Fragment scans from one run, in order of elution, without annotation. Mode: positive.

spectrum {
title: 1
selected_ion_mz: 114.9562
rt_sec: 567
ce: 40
# Peak m/z	Abund
55.055	722
69.070	833
70.065	941
73.981	750
87.044	1000
}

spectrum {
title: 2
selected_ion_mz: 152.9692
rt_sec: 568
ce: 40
# Peak m/z	Abund
55.055	338
67.054	672
79.054	717
81.070	643
83.049	311
88.944	264
93.070	1000
95.016	457
95.049	383
97.065	400
107.085	595
109.032	875
111.044	304
111.063	307
121.029	259
125.096	369
126.055	338
139.042	803
}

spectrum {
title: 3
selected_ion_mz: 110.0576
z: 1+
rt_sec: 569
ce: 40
# Peak m/z	Abund
54.045	51
67.042	76
78.994	176
82.065	177
86.993	216
100.024	420
105.003	986
110.060	1000
}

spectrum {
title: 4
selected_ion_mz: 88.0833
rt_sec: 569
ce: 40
# Peak m/z	Abund
55.054	193
56.058	1000
}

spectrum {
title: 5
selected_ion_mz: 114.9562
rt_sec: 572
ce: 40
# Peak m/z	Abund
51.081	779
72.982	1000
}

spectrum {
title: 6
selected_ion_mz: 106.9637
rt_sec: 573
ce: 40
# Peak m/z	Abund
59.930	499
60.938	398
77.941	483
79.054	997
91.054	1000
95.049	387
95.951	692
105.070	355
}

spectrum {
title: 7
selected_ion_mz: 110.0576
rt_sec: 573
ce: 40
# Peak m/z	Abund
68.982	92
68.989	77
78.994	218
82.065	152
86.993	281
100.024	235
105.003	961
110.060	1000
}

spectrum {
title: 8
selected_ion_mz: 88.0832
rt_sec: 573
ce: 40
# Peak m/z	Abund
55.054	202
56.058	1000
}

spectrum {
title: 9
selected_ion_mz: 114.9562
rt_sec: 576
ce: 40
# Peak m/z	Abund
55.054	539
70.065	777
73.065	1000
87.044	688
}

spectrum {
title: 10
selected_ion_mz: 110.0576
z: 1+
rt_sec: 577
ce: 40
# Peak m/z	Abund
56.077	65
78.994	271
82.065	208
84.022	67
86.993	141
100.024	365
105.003	971
110.060	1000
}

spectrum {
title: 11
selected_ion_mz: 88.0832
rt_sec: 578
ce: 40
# Peak m/z	Abund
55.055	247
56.058	1000
}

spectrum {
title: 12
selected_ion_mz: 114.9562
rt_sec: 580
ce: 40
# Peak m/z	Abund
69.070	880
70.065	1000
72.044	787
74.084	728
79.024	732
87.044	768
}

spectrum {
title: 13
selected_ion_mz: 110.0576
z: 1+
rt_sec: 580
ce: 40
# Peak m/z	Abund
78.994	269
82.065	185
86.993	161
100.024	396
105.003	978
110.060	1000
}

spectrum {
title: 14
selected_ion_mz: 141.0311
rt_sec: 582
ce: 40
# Peak m/z	Abund
55.946	189
56.942	228
71.940	69
72.937	426
78.994	47
90.948	323
108.958	129
112.967	182
113.964	521
116.972	123
117.946	64
118.967	37
127.016	1000
130.977	154
131.974	612
135.956	207
136.953	40
141.031	517
}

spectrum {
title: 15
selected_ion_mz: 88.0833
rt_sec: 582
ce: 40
# Peak m/z	Abund
55.055	286
56.050	209
56.058	1000
}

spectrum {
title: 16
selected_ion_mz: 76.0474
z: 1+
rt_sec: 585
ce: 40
# Peak m/z	Abund
52.474	61
57.520	61
58.065	402
59.049	357
60.090	57
67.195	73
76.047	1000
}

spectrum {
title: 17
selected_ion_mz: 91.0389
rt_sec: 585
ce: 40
# Peak m/z	Abund
57.935	60
59.930	187
60.938	70
65.039	1000
75.945	38
77.941	91
88.004	69
}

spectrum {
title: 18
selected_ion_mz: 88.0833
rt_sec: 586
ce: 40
# Peak m/z	Abund
55.055	170
56.058	1000
}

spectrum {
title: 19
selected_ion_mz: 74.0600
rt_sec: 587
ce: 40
# Peak m/z	Abund
54.042	11
56.050	161
56.058	128
57.034	33
57.045	35
74.060	1000
}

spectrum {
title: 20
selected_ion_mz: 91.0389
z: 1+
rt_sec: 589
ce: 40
# Peak m/z	Abund
57.935	108
58.943	38
59.930	210
60.938	75
65.039	868
75.945	43
77.941	62
85.941	33
88.004	134
89.002	69
91.039	1000
}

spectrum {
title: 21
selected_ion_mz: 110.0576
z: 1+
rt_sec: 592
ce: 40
# Peak m/z	Abund
67.042	79
68.058	114
68.982	77
78.994	192
82.065	182
86.993	132
100.025	269
105.003	761
110.060	1000
}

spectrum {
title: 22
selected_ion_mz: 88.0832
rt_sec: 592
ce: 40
# Peak m/z	Abund
55.055	254
56.050	155
56.058	1000
}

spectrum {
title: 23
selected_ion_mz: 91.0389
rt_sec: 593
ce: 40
# Peak m/z	Abund
57.935	286
58.943	129
59.930	612
60.938	268
65.037	40
65.039	244
66.931	36
75.945	131
77.941	299
88.004	122
89.002	75
91.039	1000
}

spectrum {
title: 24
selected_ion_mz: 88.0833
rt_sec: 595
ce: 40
# Peak m/z	Abund
55.055	306
56.058	1000
}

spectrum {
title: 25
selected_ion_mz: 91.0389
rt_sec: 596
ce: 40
# Peak m/z	Abund
56.058	36
57.935	312
58.943	147
59.930	640
60.938	280
65.039	415
75.945	163
77.941	377
88.004	147
89.002	59
91.039	1000
}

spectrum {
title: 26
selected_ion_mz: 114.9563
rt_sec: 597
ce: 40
# Peak m/z	Abund
55.055	674
69.070	581
70.065	1000
73.065	664
76.977	377
79.963	381
83.049	521
100.054	401
}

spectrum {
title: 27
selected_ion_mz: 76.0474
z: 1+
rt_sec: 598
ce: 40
# Peak m/z	Abund
56.047	58
58.065	673
59.049	752
73.185	67
73.798	56
76.047	1000
}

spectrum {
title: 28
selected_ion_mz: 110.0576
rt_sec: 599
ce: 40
# Peak m/z	Abund
67.042	73
78.994	218
82.065	203
100.024	284
101.998	90
105.003	685
110.060	1000
}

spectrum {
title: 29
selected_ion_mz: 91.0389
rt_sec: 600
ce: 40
# Peak m/z	Abund
50.032	46
57.935	246
58.943	95
59.930	623
60.938	258
65.039	358
70.081	41
75.945	105
77.941	262
88.004	127
89.002	44
91.039	1000
}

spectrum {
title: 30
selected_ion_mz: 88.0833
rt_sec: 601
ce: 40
# Peak m/z	Abund
55.055	212
56.050	191
56.058	1000
}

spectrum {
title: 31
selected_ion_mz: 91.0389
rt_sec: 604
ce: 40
# Peak m/z	Abund
57.935	243
57.936	49
58.943	95
59.930	647
60.938	302
65.039	575
75.945	127
77.941	324
88.004	144
89.002	170
91.039	1000
}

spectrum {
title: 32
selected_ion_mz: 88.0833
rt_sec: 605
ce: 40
# Peak m/z	Abund
55.055	182
56.050	136
56.058	1000
}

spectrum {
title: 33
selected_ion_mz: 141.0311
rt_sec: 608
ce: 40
# Peak m/z	Abund
55.935	35
55.946	163
56.942	182
71.940	67
72.937	322
78.994	46
90.948	183
108.958	71
112.967	106
113.964	333
116.972	71
117.946	70
127.016	1000
130.977	106
131.974	382
135.956	160
141.031	428
}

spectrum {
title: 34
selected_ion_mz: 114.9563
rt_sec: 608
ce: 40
# Peak m/z	Abund
52.940	675
53.039	744
55.054	749
59.049	725
69.070	686
70.065	949
73.065	1000
}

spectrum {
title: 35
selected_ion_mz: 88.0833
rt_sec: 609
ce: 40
# Peak m/z	Abund
56.058	1000
}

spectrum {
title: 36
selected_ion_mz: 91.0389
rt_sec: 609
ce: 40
# Peak m/z	Abund
57.935	183
58.943	103
59.930	509
60.938	224
65.039	1000
75.945	101
77.941	231
88.004	63
89.002	56
}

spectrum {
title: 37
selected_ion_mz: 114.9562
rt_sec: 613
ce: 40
# Peak m/z	Abund
69.070	752
70.065	1000
72.937	440
73.065	605
87.044	628
97.065	506
}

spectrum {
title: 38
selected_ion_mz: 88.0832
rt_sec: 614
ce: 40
# Peak m/z	Abund
55.055	286
56.058	1000
}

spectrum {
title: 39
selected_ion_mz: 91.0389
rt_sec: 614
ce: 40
# Peak m/z	Abund
57.935	356
58.943	173
59.930	1000
60.938	376
65.039	669
73.084	32
75.945	223
77.941	491
88.004	135
89.002	42
91.039	793
}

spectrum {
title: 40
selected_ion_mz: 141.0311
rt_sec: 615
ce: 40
# Peak m/z	Abund
55.946	178
56.942	195
71.940	77
72.937	352
78.994	72
90.948	214
108.958	81
112.967	146
113.964	382
116.972	70
117.946	81
127.016	1000
130.977	129
131.974	418
132.959	34
135.956	174
141.031	438
}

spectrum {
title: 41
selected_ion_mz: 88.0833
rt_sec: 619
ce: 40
# Peak m/z	Abund
56.058	1000
56.942	335
72.937	274
}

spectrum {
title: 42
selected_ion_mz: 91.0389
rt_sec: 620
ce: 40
# Peak m/z	Abund
57.935	338
58.943	121
59.930	1000
60.938	385
65.039	468
75.892	49
75.945	172
77.941	428
88.004	139
89.002	71
91.039	788
}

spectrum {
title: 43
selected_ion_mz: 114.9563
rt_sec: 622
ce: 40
# Peak m/z	Abund
51.012	463
52.941	591
55.018	801
55.055	798
69.070	800
70.065	580
72.937	530
73.065	1000
83.049	732
87.044	548
95.010	505
}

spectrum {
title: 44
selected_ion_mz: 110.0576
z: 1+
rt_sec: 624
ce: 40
# Peak m/z	Abund
67.042	51
68.058	56
68.982	64
78.994	229
82.065	202
86.993	196
91.054	38
100.024	399
105.003	984
110.060	1000
}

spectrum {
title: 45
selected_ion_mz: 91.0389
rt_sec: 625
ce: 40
# Peak m/z	Abund
57.935	304
58.943	163
59.930	1000
60.938	365
65.039	253
73.084	34
75.945	204
77.941	383
88.004	73
89.002	79
91.039	611
}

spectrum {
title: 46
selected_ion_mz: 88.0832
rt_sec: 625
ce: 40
# Peak m/z	Abund
55.055	236
56.058	1000
}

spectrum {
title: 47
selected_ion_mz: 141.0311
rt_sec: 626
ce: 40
# Peak m/z	Abund
55.935	35
55.946	186
56.942	219
71.940	93
72.937	348
78.994	63
90.948	226
108.958	109
112.967	170
113.964	423
116.972	88
117.946	91
127.016	1000
130.977	173
131.974	482
132.959	35
135.956	207
141.031	511
}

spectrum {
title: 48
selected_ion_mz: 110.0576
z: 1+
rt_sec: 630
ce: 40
# Peak m/z	Abund
65.039	48
68.058	53
68.982	57
78.994	207
80.057	42
82.065	221
82.073	46
86.993	148
93.070	46
100.024	376
105.003	959
110.060	1000
}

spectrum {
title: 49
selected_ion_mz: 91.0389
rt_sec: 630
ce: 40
# Peak m/z	Abund
57.935	327
58.943	161
58.954	33
59.930	1000
60.938	311
65.039	300
73.084	43
74.938	32
75.945	165
77.941	405
78.949	37
88.004	168
89.002	57
91.039	583
}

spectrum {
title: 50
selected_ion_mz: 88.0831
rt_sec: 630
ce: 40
# Peak m/z	Abund
56.058	1000
}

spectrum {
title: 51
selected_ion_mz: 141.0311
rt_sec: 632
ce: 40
# Peak m/z	Abund
55.935	34
55.946	195
56.942	177
71.940	63
72.937	312
78.994	60
90.948	207
108.958	97
112.967	137
113.964	365
116.972	68
117.946	88
127.015	1000
130.977	120
131.974	403
135.956	160
141.031	458
}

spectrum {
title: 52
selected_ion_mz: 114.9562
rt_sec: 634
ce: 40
# Peak m/z	Abund
52.940	429
55.055	1000
57.935	403
69.070	605
70.065	971
72.044	507
73.065	426
87.044	573
97.065	466
111.852	369
}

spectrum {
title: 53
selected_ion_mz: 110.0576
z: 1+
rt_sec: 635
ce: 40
# Peak m/z	Abund
50.026	44
55.054	48
67.042	48
68.058	47
68.982	74
78.994	232
82.065	165
83.060	42
84.116	39
86.993	154
100.024	456
105.003	1000
110.060	985
}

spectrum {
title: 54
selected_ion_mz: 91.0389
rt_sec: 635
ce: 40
# Peak m/z	Abund
57.935	363
58.943	198
59.930	1000
60.938	444
65.039	265
75.945	191
76.933	35
77.941	460
86.941	35
88.004	141
89.002	44
91.039	678
}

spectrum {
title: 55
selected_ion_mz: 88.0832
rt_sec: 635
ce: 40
# Peak m/z	Abund
55.055	265
56.058	1000
}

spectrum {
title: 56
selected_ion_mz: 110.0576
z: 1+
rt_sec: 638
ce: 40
# Peak m/z	Abund
62.967	35
63.914	37
68.982	66
78.994	240
82.014	62
82.065	150
86.993	135
100.024	354
105.003	832
110.060	1000
}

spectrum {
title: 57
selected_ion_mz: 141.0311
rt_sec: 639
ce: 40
# Peak m/z	Abund
55.935	37
55.946	181
56.942	213
71.940	67
72.937	363
78.994	80
90.948	237
108.958	85
112.967	147
113.964	405
116.972	75
117.946	80
127.016	1000
130.977	126
131.974	422
132.959	36
135.956	186
141.031	425
}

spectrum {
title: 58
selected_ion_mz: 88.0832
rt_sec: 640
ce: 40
# Peak m/z	Abund
56.050	241
56.058	1000
}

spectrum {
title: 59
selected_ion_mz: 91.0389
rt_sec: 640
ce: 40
# Peak m/z	Abund
57.935	389
58.076	36
58.943	208
59.930	1000
60.938	418
65.039	327
73.084	40
75.945	225
77.941	453
88.004	169
89.002	67
91.039	684
}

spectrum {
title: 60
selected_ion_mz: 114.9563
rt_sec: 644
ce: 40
# Peak m/z	Abund
52.940	414
55.018	379
55.055	633
69.070	753
70.065	1000
72.044	388
72.937	482
73.065	633
87.075	430
101.913	357
}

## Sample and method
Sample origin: Homo sapiens
MS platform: Thermo Q Exactive HF-X Orbitrap
Sample: treatment: beta-glucan; material: monocytes (cultured cells); method: reversed phase C18, positive mode; sample source: Cultured cells; chromatography: Reversed phase; ACQUITY UPLC BEH C18 (100 x 2.1mm,1.7um)
Study: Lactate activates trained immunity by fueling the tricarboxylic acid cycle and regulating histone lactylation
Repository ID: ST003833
